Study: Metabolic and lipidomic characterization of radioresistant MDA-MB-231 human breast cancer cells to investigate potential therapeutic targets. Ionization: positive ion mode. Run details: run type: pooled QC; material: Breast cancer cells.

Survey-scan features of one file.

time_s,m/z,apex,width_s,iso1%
35,565.0,1.6e4,8,-
35,1042.3,1.5e4,6,-
35,675.8,1.5e4,2,-
35,816.8,3.2e4,7,-
35,578.6,3.1e4,6,-
35,824.7,2.0e4,8,-
35,1042.8,2.0e4,3,-
35,1035.0,2.0e4,5,103
35,822.6,2.0e4,7,-
35,833.7,1.9e4,9,-
35,784.0,1.9e4,3,-
35,662.6,1.8e4,1,-
35,537.1,1.7e4,10,-
35,627.3,1.6e4,4,-
35,1072.3,1.5e4,4,-
35,613.0,1.9e4,12,-
35,768.6,1.9e4,1,-
35,843.8,1.7e4,1,-
35,719.5,1.5e4,5,-
35,790.8,1.5e4,3,-
36,592.9,2.4e4,12,-
36,768.4,2.1e4,2,-
36,624.3,1.6e4,8,-
36,1032.4,1.5e4,1,86
36,564.5,1.5e4,2,-
36,594.8,3.4e4,16,-
36,595.0,3.2e4,5,-
36,578.8,3.0e4,4,-
36,593.9,2.1e4,3,-
36,824.4,1.7e4,3,-
36,504.6,1.7e4,7,-
36,773.6,1.5e4,9,-
36,532.1,3.1e4,8,-
36,607.5,2.4e4,5,-
36,797.5,2.0e4,5,-
36,796.6,1.8e4,1,-
36,1044.1,1.7e4,2,68
36,706.7,1.7e4,2,63
36,504.5,1.6e4,6,-
36,1025.5,1.6e4,3,-
36,623.2,1.6e4,12,-
36,1037.8,1.5e4,7,-
36,581.0,1.5e4,3,-
36,733.5,2.8e4,6,-
36,782.5,2.7e4,12,-
36,759.4,2.7e4,4,-
36,564.1,2.0e4,10,-
36,590.8,2.0e4,3,-
36,769.3,1.6e4,3,-
36,1057.1,1.6e4,6,-
36,622.6,1.5e4,3,-
36,774.6,2.3e4,8,-
36,1038.7,1.7e4,8,-
36,1056.9,1.6e4,4,-
36,776.8,1.6e4,2,-
36,1053.7,1.6e4,1,-
36,718.7,1.5e4,3,-
36,755.4,1.5e4,1,-
36,611.2,2.9e4,2,-
36,591.9,1.9e4,11,-
36,835.2,1.9e4,4,82
36,531.8,1.7e4,1,-
36,748.5,1.6e4,5,-
36,1040.2,1.5e4,1,-
36,754.6,1.5e4,2,-
36,1071.0,2.0e4,3,-
36,1044.7,1.7e4,3,-
36,684.0,1.6e4,4,-
36,1043.8,1.5e4,8,-
36,734.7,2.8e4,2,-
36,758.0,2.6e4,3,-
36,816.4,2.3e4,2,-
36,776.1,1.9e4,6,77
36,608.1,1.8e4,4,-
36,523.4,1.6e4,2,-
37,805.3,2.2e4,2,-
37,685.1,2.2e4,2,-
37,706.4,2.0e4,5,-
37,774.4,1.9e4,4,-
37,790.2,1.8e4,1,-
37,843.6,1.7e4,1,-
37,537.3,1.6e4,2,-
37,598.7,1.6e4,2,-
37,815.1,2.6e4,7,-
37,508.6,2.6e4,7,35
37,804.7,2.4e4,5,-
37,732.9,2.1e4,1,-
37,592.6,1.9e4,3,-
37,752.3,1.8e4,6,-
37,703.6,1.7e4,1,-
37,626.5,1.6e4,4,-
37,783.6,2.5e4,5,-
37,564.4,1.8e4,2,-
37,1041.7,1.7e4,2,-
37,1041.3,1.7e4,1,-
37,796.4,1.7e4,5,-
37,606.9,1.6e4,14,-
37,896.9,1.6e4,3,-
37,594.4,2.8e4,1,-
37,608.9,2.4e4,2,-
